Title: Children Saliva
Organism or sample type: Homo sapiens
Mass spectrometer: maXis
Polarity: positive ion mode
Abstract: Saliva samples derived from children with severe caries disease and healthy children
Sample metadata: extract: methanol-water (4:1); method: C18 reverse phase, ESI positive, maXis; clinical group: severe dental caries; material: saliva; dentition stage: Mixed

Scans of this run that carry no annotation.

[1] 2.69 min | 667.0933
[622.024, 100.0]; [623.034, 15.6]; [250.908, 10.5]; [618.750, 10.4]; [540.010, 9.9]; [351.959, 9.7]; [392.972, 9.7]; [332.958, 9.3]; [391.984, 7.6]; [181.076, 6.7]; [251.057, 6.6]; [230.926, 6.4]; [264.945, 5.6]; [228.914, 5.3]; [373.949, 5.3]; [588.061, 5.3]; [393.821, 4.9]; [495.999, 4.6]; [578.870, 4.5]; [416.951, 3.8]; [455.994, 3.8]; [391.823, 3.0]

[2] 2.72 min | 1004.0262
[944.001, 100.0]; [712.374, 12.5]; [295.113, 12.4]; [520.677, 11.3]; [941.610, 11.3]; [610.833, 11.1]; [907.829, 10.6]; [185.117, 10.3]; [945.983, 10.3]; [308.763, 8.6]; [792.051, 8.3]; [903.012, 7.8]; [924.022, 7.6]; [814.308, 7.3]; [945.065, 6.2]; [632.957, 5.9]; [690.309, 5.2]; [770.192, 4.9]; [951.692, 3.3]

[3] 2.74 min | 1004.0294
[943.988, 100.0]; [944.989, 15.0]; [632.866, 12.4]; [503.859, 11.7]; [307.218, 11.6]; [887.360, 11.6]; [479.947, 9.3]; [585.816, 9.1]; [206.077, 8.1]; [892.069, 8.0]; [449.343, 7.8]; [812.368, 7.5]; [749.693, 7.0]; [862.641, 7.0]; [813.048, 6.7]; [428.771, 6.4]; [787.855, 6.0]; [995.602, 5.9]; [717.062, 5.7]; [945.991, 5.7]

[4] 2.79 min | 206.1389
[206.136, 100.0]; [106.961, 19.2]; [102.058, 17.5]; [186.960, 15.8]; [187.068, 15.5]; [146.030, 14.8]; [187.998, 13.1]; [181.965, 10.8]

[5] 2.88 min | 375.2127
[343.183, 100.0]; [177.090, 67.3]; [165.086, 64.5]; [267.133, 60.4]; [163.071, 49.0]; [361.191, 41.3]; [344.180, 37.3]; [230.109, 36.1]; [220.989, 26.9]; [172.047, 25.2]; [228.126, 24.6]; [178.096, 24.4]; [238.125, 22.6]; [239.166, 21.2]; [208.103, 20.9]; [237.122, 20.3]; [267.171, 20.1]; [362.195, 20.1]; [317.203, 19.8]; [270.144, 19.5]; [238.101, 18.6]; [186.110, 16.9]

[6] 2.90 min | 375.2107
[195.101, 100.0]; [165.089, 99.1]; [163.073, 77.2]; [207.098, 73.9]; [267.132, 68.3]; [343.183, 61.4]; [237.122, 54.1]; [177.093, 43.8]; [311.151, 42.4]; [361.192, 28.7]; [105.071, 26.8]; [267.173, 26.5]; [285.139, 25.4]; [163.163, 24.4]; [206.921, 22.5]; [208.114, 21.3]; [184.988, 20.8]; [282.127, 19.0]; [266.883, 18.5]; [342.749, 17.5]; [283.150, 17.3]; [238.099, 15.4]

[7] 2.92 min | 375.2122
[163.073, 100.0]; [343.185, 93.0]; [195.101, 60.7]; [267.131, 54.4]; [177.089, 48.4]; [207.098, 38.7]; [285.139, 37.2]; [283.153, 35.5]; [279.128, 27.1]; [314.154, 25.0]; [237.117, 19.2]; [238.109, 19.0]; [361.186, 19.0]; [165.089, 18.6]; [236.126, 17.3]; [345.185, 16.9]; [269.137, 14.6]; [343.681, 13.9]; [334.197, 13.1]; [261.074, 12.7]; [235.098, 12.3]; [313.201, 12.3]

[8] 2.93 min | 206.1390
[206.142, 100.0]; [102.054, 13.9]; [188.134, 11.5]; [182.984, 10.0]; [164.934, 9.6]; [167.024, 9.3]; [171.119, 9.0]; [175.158, 6.8]; [123.116, 6.3]; [191.212, 3.3]; [170.203, 2.1]

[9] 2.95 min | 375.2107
[267.129, 100.0]; [163.074, 95.1]; [343.190, 55.3]; [177.087, 52.6]; [195.098, 35.5]; [207.101, 28.4]; [165.087, 25.1]; [285.145, 23.1]; [361.200, 21.9]; [239.126, 21.6]; [283.152, 20.8]; [314.157, 20.4]; [344.186, 14.6]; [268.137, 11.2]; [284.148, 10.9]; [206.082, 10.6]; [362.202, 10.2]; [311.160, 9.6]; [282.130, 9.1]; [269.133, 8.4]; [166.090, 7.5]; [312.151, 7.3]

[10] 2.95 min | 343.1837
[267.130, 100.0]; [207.098, 44.6]; [163.073, 31.9]; [195.099, 29.6]; [239.133, 16.5]; [271.081, 15.7]; [249.105, 15.2]; [172.951, 14.6]; [133.075, 13.0]; [165.089, 12.5]; [201.159, 9.8]; [281.216, 9.8]; [341.252, 9.3]; [280.135, 9.1]; [177.095, 9.0]; [179.096, 8.7]; [237.122, 8.5]; [151.097, 8.4]; [206.070, 8.4]; [279.129, 8.3]; [208.114, 8.0]; [238.107, 8.0]

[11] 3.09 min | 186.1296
[163.116, 100.0]; [125.987, 40.4]; [162.968, 29.2]; [182.118, 27.1]; [84.959, 26.7]; [162.015, 23.8]; [145.104, 21.3]; [127.113, 18.4]

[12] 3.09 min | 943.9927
[943.997, 100.0]; [325.990, 16.5]; [465.288, 12.6]; [846.440, 11.3]; [736.628, 11.0]; [627.854, 10.3]; [730.351, 10.3]; [834.494, 9.3]; [707.561, 9.1]; [530.857, 8.6]; [747.929, 8.3]; [389.005, 7.6]; [734.533, 6.9]; [679.568, 6.7]; [536.008, 5.9]; [852.749, 4.6]

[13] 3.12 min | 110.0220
[98.512, 100.0]; [110.022, 38.1]; [87.003, 22.2]

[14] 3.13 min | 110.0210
[110.020, 100.0]; [99.012, 95.1]; [87.002, 70.5]; [96.009, 39.6]; [99.948, 35.1]; [82.997, 15.8]; [90.872, 7.0]

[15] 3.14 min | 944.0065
[445.095, 100.0]; [931.718, 93.7]; [526.781, 92.4]; [846.815, 92.4]; [390.868, 86.0]; [398.821, 83.5]; [583.806, 77.2]; [378.749, 70.9]; [686.641, 70.9]; [547.263, 68.4]; [306.203, 64.5]; [906.986, 64.5]; [872.023, 41.8]; [825.596, 25.3]; [907.757, 22.8]

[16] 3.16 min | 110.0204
[105.015, 100.0]; [110.017, 85.4]; [89.007, 71.8]; [107.021, 63.2]; [96.120, 42.7]

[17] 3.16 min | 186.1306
[163.113, 100.0]; [168.099, 52.9]; [145.107, 34.5]; [145.978, 29.8]; [75.026, 25.7]; [128.967, 24.0]; [117.934, 23.7]; [164.120, 23.4]; [144.067, 23.1]; [158.071, 19.6]; [161.992, 19.6]; [162.949, 18.7]; [142.086, 18.1]; [145.932, 18.1]; [161.969, 17.0]; [181.113, 15.5]; [181.947, 13.2]; [83.097, 8.2]

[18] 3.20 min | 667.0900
[622.027, 100.0]; [622.101, 23.5]; [492.293, 19.9]; [331.008, 19.8]; [623.042, 15.6]; [629.921, 14.5]; [499.225, 13.6]; [392.952, 13.3]; [442.688, 13.3]; [591.273, 13.3]; [401.972, 12.7]; [267.940, 12.0]; [607.671, 12.0]; [287.944, 11.7]; [333.946, 11.7]; [475.981, 11.1]; [446.000, 10.9]; [454.721, 10.9]; [413.762, 9.3]; [539.991, 8.6]; [572.954, 8.6]; [516.034, 8.1]

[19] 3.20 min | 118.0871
[118.086, 100.0]; [118.400, 3.0]

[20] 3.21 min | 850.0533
[808.010, 100.0]; [850.044, 35.2]; [530.875, 24.1]; [675.990, 22.1]; [675.971, 20.9]; [593.928, 20.0]; [232.849, 18.0]; [574.416, 15.2]; [809.021, 15.2]; [508.858, 14.2]; [544.119, 14.2]; [319.927, 13.8]; [494.985, 13.2]; [492.039, 12.8]; [289.928, 12.3]; [755.751, 11.9]; [443.801, 11.7]; [808.972, 11.5]; [431.933, 10.5]; [536.918, 10.1]; [544.976, 10.1]; [492.927, 9.7]

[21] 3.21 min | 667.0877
[622.031, 100.0]; [623.043, 21.5]; [311.197, 16.5]; [541.010, 10.3]; [188.959, 9.8]; [418.043, 9.8]; [539.996, 9.6]; [558.022, 9.6]; [495.354, 9.0]; [197.154, 8.1]; [540.056, 8.1]; [547.914, 7.0]; [440.031, 6.4]; [624.027, 6.4]; [228.027, 5.6]; [475.984, 5.3]; [203.118, 5.1]; [239.086, 5.1]; [529.051, 3.5]

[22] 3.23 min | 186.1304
[163.116, 100.0]; [186.134, 44.0]; [145.104, 30.8]; [161.935, 14.8]; [89.938, 10.2]; [161.093, 9.2]; [181.141, 7.7]

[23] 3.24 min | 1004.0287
[944.002, 100.0]; [944.996, 37.9]; [226.109, 34.4]; [310.964, 27.5]; [765.813, 25.1]; [730.092, 20.8]; [943.901, 19.7]; [228.120, 18.1]; [491.919, 17.3]; [84.079, 17.1]; [439.000, 16.0]; [328.773, 15.7]; [957.979, 14.7]; [788.235, 13.9]; [897.768, 13.3]; [944.242, 9.6]; [737.221, 9.3]; [948.483, 8.5]; [845.753, 6.1]; [945.913, 5.3]

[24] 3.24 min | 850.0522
[807.999, 100.0]; [850.056, 83.5]; [809.017, 41.3]; [675.984, 31.9]; [372.853, 19.8]; [564.972, 16.5]; [359.944, 15.0]; [320.928, 14.2]; [808.925, 13.4]; [388.986, 12.7]; [657.934, 11.9]; [319.924, 11.5]; [575.012, 11.1]; [692.104, 10.9]; [634.779, 10.6]; [655.959, 10.6]; [566.937, 10.0]; [590.141, 9.6]; [790.999, 9.6]; [349.932, 9.4]; [523.972, 9.4]; [678.932, 8.8]

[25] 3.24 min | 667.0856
[622.026, 100.0]; [623.035, 12.4]; [624.032, 12.4]; [267.939, 11.8]; [297.090, 9.4]; [559.187, 9.4]; [254.941, 9.3]; [635.040, 8.5]; [630.115, 8.2]; [478.910, 8.0]; [627.930, 7.8]; [393.976, 7.3]; [331.953, 7.0]; [615.844, 6.1]; [624.292, 5.9]; [421.908, 5.2]; [439.938, 4.9]; [481.005, 4.4]; [622.097, 4.4]; [478.004, 4.2]; [622.171, 4.2]; [558.009, 3.5]

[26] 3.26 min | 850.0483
[807.998, 100.0]; [850.045, 24.3]; [809.008, 15.9]; [547.939, 14.4]; [516.970, 12.0]; [723.860, 11.4]; [523.942, 11.2]; [531.921, 10.5]; [448.908, 10.4]; [283.155, 10.1]; [421.071, 9.4]; [683.042, 9.4]; [391.932, 9.0]; [363.940, 8.8]; [428.764, 8.8]; [304.795, 8.4]; [472.938, 8.3]; [680.930, 8.3]; [338.925, 8.1]; [291.944, 8.0]; [675.972, 8.0]; [473.689, 6.7]

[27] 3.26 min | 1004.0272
[943.983, 100.0]; [944.979, 41.6]; [816.534, 22.2]; [827.139, 22.2]; [838.946, 19.9]; [265.075, 18.6]; [538.784, 18.6]; [366.973, 18.3]; [793.656, 16.9]; [198.109, 16.1]; [254.880, 13.9]; [940.666, 13.9]; [532.957, 13.6]; [582.794, 13.6]; [646.910, 13.6]; [709.377, 12.2]; [943.876, 12.2]; [372.810, 11.9]; [872.356, 10.5]; [823.034, 9.1]; [339.179, 7.5]; [944.737, 7.2]

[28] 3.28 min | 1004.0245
[943.994, 100.0]; [944.993, 21.2]; [985.059, 21.0]; [814.409, 17.8]; [533.982, 16.5]; [948.729, 16.1]; [729.757, 15.7]; [381.194, 14.8]; [782.878, 14.2]; [170.094, 13.7]; [340.067, 13.7]; [636.417, 13.7]; [581.640, 11.4]; [877.834, 11.4]; [782.844, 10.7]; [945.983, 10.3]; [643.021, 10.1]; [961.811, 10.1]; [937.814, 8.4]; [896.937, 7.9]; [928.890, 7.5]; [985.249, 6.9]

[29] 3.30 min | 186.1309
[186.130, 100.0]; [163.113, 52.4]; [145.106, 32.8]; [145.931, 32.3]; [182.135, 25.0]; [127.087, 21.2]; [162.976, 20.7]; [120.955, 17.3]; [139.984, 16.2]; [180.996, 13.9]; [168.098, 12.1]; [164.115, 10.5]; [163.922, 4.8]

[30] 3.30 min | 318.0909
[216.049, 100.0]; [187.024, 67.5]; [167.016, 64.6]; [246.063, 59.9]; [318.095, 26.2]; [123.117, 24.9]; [258.061, 24.5]; [162.087, 22.0]; [274.229, 19.1]; [264.073, 15.6]; [184.054, 14.9]; [273.934, 14.2]; [217.054, 13.9]; [246.094, 13.9]; [181.084, 13.7]; [246.170, 12.5]; [239.121, 12.0]; [263.233, 7.8]

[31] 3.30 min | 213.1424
[213.146, 100.0]; [131.930, 41.1]; [195.135, 35.5]; [110.102, 27.0]; [143.997, 23.4]; [188.974, 21.7]; [145.027, 16.9]; [194.140, 15.4]; [170.917, 14.4]; [172.940, 4.5]

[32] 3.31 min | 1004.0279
[943.988, 100.0]; [725.994, 30.1]; [349.181, 25.1]; [343.075, 21.9]; [985.483, 21.9]; [388.814, 21.3]; [676.972, 19.1]; [775.078, 18.0]; [734.913, 17.8]; [944.238, 16.9]; [406.992, 16.7]; [745.561, 16.7]; [750.330, 16.1]; [899.980, 15.6]; [950.024, 14.2]; [583.846, 13.9]; [720.048, 13.9]; [333.051, 13.1]; [823.593, 13.1]; [650.890, 11.5]; [550.097, 10.1]; [662.022, 9.6]

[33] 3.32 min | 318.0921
[246.060, 100.0]; [216.051, 44.1]; [247.063, 16.8]; [301.164, 14.4]; [187.031, 13.8]; [281.908, 11.8]; [258.063, 11.2]; [295.834, 11.2]; [301.280, 10.7]; [149.061, 10.6]; [217.047, 7.2]; [277.217, 7.1]; [287.139, 4.4]

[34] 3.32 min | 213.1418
[213.142, 100.0]; [195.134, 15.5]; [125.990, 10.9]; [170.917, 10.0]; [111.035, 8.9]; [145.040, 8.9]; [113.014, 8.1]; [77.006, 6.1]; [143.995, 5.3]

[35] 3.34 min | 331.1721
[163.072, 100.0]; [225.111, 67.2]; [301.159, 58.6]; [239.125, 35.5]; [177.089, 29.9]; [256.128, 29.7]; [195.100, 15.8]; [329.174, 15.8]; [169.085, 12.7]; [315.211, 11.8]; [265.118, 11.6]; [113.132, 11.2]; [149.061, 10.7]; [244.059, 9.9]; [222.962, 9.3]; [225.149, 7.6]; [319.183, 6.1]; [255.117, 5.2]; [278.780, 4.2]; [279.946, 4.0]; [197.034, 3.6]

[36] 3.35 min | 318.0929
[246.059, 100.0]; [216.049, 86.5]; [167.021, 33.8]; [217.051, 26.4]; [164.077, 21.9]; [226.053, 16.1]; [247.063, 12.5]; [228.047, 11.2]; [163.067, 11.0]; [265.072, 10.8]; [168.018, 10.4]; [181.158, 10.2]; [285.091, 9.2]; [296.003, 8.8]; [127.137, 8.2]; [211.084, 8.0]; [296.060, 8.0]; [287.083, 7.8]; [151.096, 7.7]; [272.097, 7.7]; [187.031, 7.6]; [218.060, 7.6]

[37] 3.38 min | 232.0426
[113.096, 100.0]; [132.054, 93.3]; [172.936, 92.3]; [186.117, 87.5]; [108.043, 84.6]; [167.014, 79.8]; [230.051, 75.0]; [191.921, 70.2]; [212.029, 60.6]; [191.936, 59.6]; [168.022, 26.0]

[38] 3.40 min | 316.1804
[163.068, 100.0]; [239.124, 95.4]; [314.077, 29.6]; [177.090, 27.7]; [209.117, 26.0]; [221.018, 22.5]; [240.135, 18.3]; [279.020, 16.9]; [285.169, 16.5]; [208.100, 15.6]; [258.059, 15.2]; [242.919, 14.6]; [178.106, 13.5]; [97.066, 12.9]; [207.119, 12.3]; [264.045, 9.6]; [210.120, 9.4]; [265.017, 9.4]; [269.988, 9.0]; [295.024, 3.5]

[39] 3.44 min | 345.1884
[207.098, 100.0]; [163.072, 76.3]; [177.086, 49.7]; [269.138, 49.2]; [239.126, 35.7]; [253.156, 20.1]; [283.142, 13.5]; [178.084, 12.8]; [193.079, 12.5]; [208.097, 8.8]; [270.142, 8.5]; [155.106, 8.2]; [164.066, 7.5]; [323.983, 7.1]; [333.790, 7.0]; [140.068, 6.4]; [277.151, 6.1]; [269.041, 5.8]; [305.084, 5.8]; [281.063, 5.4]; [207.173, 5.4]; [239.084, 4.9]

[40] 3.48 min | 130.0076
[130.157, 100.0]; [130.010, 90.0]; [130.086, 5.5]

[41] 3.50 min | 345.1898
[163.071, 100.0]; [177.086, 77.3]; [207.096, 30.8]; [239.118, 26.5]; [259.061, 26.5]; [283.158, 20.5]; [269.130, 19.7]; [254.140, 19.5]; [183.175, 17.6]; [225.103, 17.0]; [198.919, 13.0]; [169.083, 11.9]; [331.002, 10.3]; [298.938, 5.4]

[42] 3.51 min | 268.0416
[268.041, 100.0]; [97.105, 12.2]; [151.121, 12.2]; [251.180, 10.2]; [244.060, 9.3]; [176.992, 8.8]; [86.064, 8.5]; [164.083, 8.4]; [226.923, 5.9]; [83.082, 4.9]

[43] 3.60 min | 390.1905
[345.130, 100.0]; [177.090, 66.3]; [284.155, 30.7]; [283.157, 28.1]; [346.131, 23.7]; [188.022, 19.8]; [286.103, 19.1]; [168.065, 17.2]; [286.935, 16.3]; [327.918, 14.9]; [163.072, 13.7]; [329.195, 13.3]; [100.074, 12.1]; [239.121, 11.8]; [285.104, 11.4]; [374.141, 11.2]; [327.124, 10.0]; [277.136, 9.5]; [321.833, 9.1]; [347.057, 8.8]; [213.010, 8.1]; [348.143, 7.9]

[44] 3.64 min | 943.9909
[943.996, 100.0]; [721.746, 11.9]; [456.768, 9.1]; [378.844, 8.8]; [536.065, 8.4]; [465.898, 7.7]; [321.236, 7.4]; [401.999, 7.2]; [224.069, 7.0]; [439.249, 6.7]; [467.119, 6.3]; [637.806, 6.3]; [716.861, 5.7]; [800.791, 5.7]; [394.798, 5.4]; [337.163, 5.1]; [750.872, 4.7]; [513.975, 4.6]; [474.917, 4.5]; [629.832, 4.4]; [674.767, 3.7]; [708.536, 3.7]

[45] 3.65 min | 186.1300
[163.114, 100.0]; [186.134, 73.8]; [145.103, 26.6]; [145.929, 20.2]; [119.974, 19.7]; [169.972, 17.5]; [181.124, 15.1]; [98.964, 14.9]; [181.952, 14.6]; [127.088, 11.7]; [101.950, 8.4]; [142.964, 7.5]; [89.027, 5.5]; [182.997, 4.9]

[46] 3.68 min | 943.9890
[943.988, 100.0]; [277.947, 11.8]; [257.043, 11.7]; [282.187, 11.2]; [623.089, 11.2]; [843.831, 11.0]; [229.125, 10.5]; [839.052, 10.0]; [513.914, 9.4]; [565.304, 9.1]; [307.198, 8.3]; [548.149, 6.5]; [618.980, 6.0]; [631.785, 5.7]; [942.151, 5.3]; [380.876, 4.7]; [367.263, 4.4]; [692.606, 4.2]

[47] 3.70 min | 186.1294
[186.132, 100.0]; [163.113, 46.2]; [145.106, 32.7]; [145.931, 16.0]; [127.093, 14.4]; [119.954, 12.7]; [163.141, 12.6]; [75.027, 10.8]; [143.999, 10.8]; [125.074, 10.6]; [143.955, 10.6]; [130.083, 10.2]; [181.142, 9.0]; [142.922, 8.5]; [145.129, 6.8]; [142.995, 5.5]

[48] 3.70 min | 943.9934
[943.995, 100.0]; [738.477, 27.1]; [265.951, 21.2]; [228.117, 20.4]; [905.179, 20.4]; [406.779, 16.1]; [595.944, 16.1]; [681.212, 16.1]; [645.286, 15.8]; [254.884, 14.2]; [680.553, 13.9]; [503.245, 12.9]; [600.920, 12.9]; [905.660, 11.5]; [198.876, 11.3]; [847.807, 9.9]; [879.635, 8.6]; [790.631, 8.3]

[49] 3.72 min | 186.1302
[163.116, 100.0]; [186.128, 47.6]; [127.092, 32.9]; [143.957, 19.8]; [181.124, 18.0]; [163.940, 17.6]; [145.103, 16.3]; [140.075, 14.0]; [135.938, 11.3]; [167.114, 11.3]; [142.998, 10.8]; [146.104, 9.0]; [145.950, 8.4]; [161.941, 8.4]; [164.002, 7.5]; [74.950, 7.2]; [164.068, 7.0]; [182.124, 6.7]; [121.090, 6.4]; [162.967, 3.9]; [142.080, 2.2]

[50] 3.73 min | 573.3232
[283.152, 100.0]; [315.177, 81.2]; [207.100, 65.4]; [177.088, 52.6]; [541.286, 29.2]; [239.123, 28.0]; [542.293, 16.6]; [227.121, 15.7]; [195.100, 15.6]; [269.137, 14.2]; [284.155, 12.9]; [513.868, 10.5]; [339.985, 8.8]; [222.976, 8.5]; [316.239, 7.7]; [253.138, 7.0]; [253.162, 6.8]; [519.039, 6.8]; [543.301, 5.7]; [322.090, 5.5]; [193.081, 5.4]; [446.945, 5.3]

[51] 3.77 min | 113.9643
[113.964, 100.0]; [90.947, 3.9]

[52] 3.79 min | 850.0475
[808.003, 100.0]; [451.949, 28.4]; [850.059, 23.6]; [528.953, 18.7]; [602.971, 17.6]; [809.021, 17.4]; [583.964, 17.3]; [183.953, 16.2]; [324.938, 14.2]; [327.016, 13.3]; [675.971, 13.1]; [408.990, 13.0]; [168.957, 12.8]; [230.070, 11.9]; [755.984, 11.7]; [563.991, 11.5]; [688.193, 11.3]; [241.948, 11.2]; [322.937, 11.2]; [757.083, 11.2]; [299.919, 10.3]; [677.025, 9.4]

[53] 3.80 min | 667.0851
[622.028, 100.0]; [623.027, 27.4]; [265.111, 12.0]; [540.015, 11.6]; [474.906, 11.3]; [289.995, 11.2]; [331.957, 10.9]; [468.005, 10.0]; [518.479, 8.7]; [267.944, 8.1]; [607.828, 8.1]; [351.959, 6.9]; [558.013, 6.9]; [591.731, 6.8]; [441.142, 6.3]; [475.986, 6.0]; [595.777, 5.3]; [337.155, 5.2]; [455.990, 5.0]; [298.813, 4.7]; [352.952, 4.6]; [626.770, 4.5]

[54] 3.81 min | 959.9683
[959.968, 100.0]; [863.845, 33.9]; [830.594, 25.1]; [210.972, 24.1]; [525.909, 21.9]; [550.016, 21.9]; [415.001, 21.0]; [645.146, 20.7]; [669.125, 20.7]; [474.056, 20.1]; [520.736, 20.1]; [308.042, 18.5]; [434.965, 17.6]; [907.122, 16.0]; [337.161, 14.7]; [594.511, 14.4]; [714.593, 14.1]; [570.004, 13.5]; [758.506, 13.5]; [681.887, 12.9]; [693.920, 11.9]; [957.994, 8.8]

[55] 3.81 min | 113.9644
[114.091, 100.0]; [113.964, 56.2]; [113.021, 42.4]

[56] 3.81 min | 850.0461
[807.996, 100.0]; [850.052, 24.4]; [637.823, 16.6]; [772.754, 14.2]; [675.999, 13.7]; [407.214, 12.7]; [808.970, 12.5]; [458.674, 12.0]; [757.402, 11.2]; [329.170, 10.7]; [788.873, 10.7]; [704.371, 9.9]; [203.007, 9.6]; [556.650, 8.7]; [746.777, 8.7]; [732.793, 8.6]; [582.283, 8.4]; [806.692, 8.2]; [472.895, 7.7]; [668.021, 7.6]; [809.017, 7.6]; [319.923, 7.4]

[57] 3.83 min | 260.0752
[260.075, 100.0]; [240.066, 34.3]; [167.012, 32.7]; [258.080, 24.3]; [176.106, 21.7]; [187.019, 21.5]; [119.049, 14.8]; [238.877, 13.3]; [184.040, 11.7]; [185.026, 10.4]; [224.893, 10.4]; [83.104, 3.1]; [196.914, 3.1]; [84.941, 2.4]

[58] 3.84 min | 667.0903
[622.026, 100.0]; [623.038, 49.5]; [457.977, 21.2]; [405.371, 19.3]; [228.910, 18.6]; [226.120, 17.5]; [248.982, 16.5]; [627.839, 16.3]; [415.962, 16.0]; [617.938, 16.0]; [349.711, 15.3]; [557.987, 15.1]; [377.948, 14.9]; [337.164, 14.1]; [455.999, 13.4]; [370.822, 13.2]; [624.016, 13.2]; [336.921, 12.3]; [327.103, 11.3]; [475.996, 10.9]; [539.995, 9.9]; [611.152, 9.7]

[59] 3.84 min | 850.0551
[807.998, 100.0]; [850.046, 59.7]; [543.944, 24.6]; [340.952, 24.1]; [821.549, 24.1]; [563.961, 21.4]; [808.965, 18.7]; [140.068, 18.5]; [334.872, 18.5]; [675.973, 18.2]; [755.109, 18.0]; [317.939, 17.8]; [393.286, 17.5]; [360.925, 16.4]; [186.031, 15.9]; [575.927, 15.7]; [438.242, 15.5]; [677.010, 13.4]; [809.025, 13.2]; [442.121, 12.8]; [731.763, 12.5]; [661.043, 11.6]

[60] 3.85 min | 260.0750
[260.076, 100.0]; [167.015, 41.6]; [258.083, 23.9]; [166.035, 19.8]; [258.248, 19.2]; [92.044, 13.4]; [100.966, 12.6]; [168.018, 12.3]; [223.192, 10.8]; [240.066, 10.8]; [241.073, 10.3]; [157.044, 9.5]; [131.054, 9.2]; [187.022, 9.2]; [121.082, 9.1]; [225.157, 8.7]; [243.190, 8.2]; [176.106, 7.7]; [243.124, 7.1]; [243.035, 6.6]; [155.143, 6.0]; [184.910, 2.9]
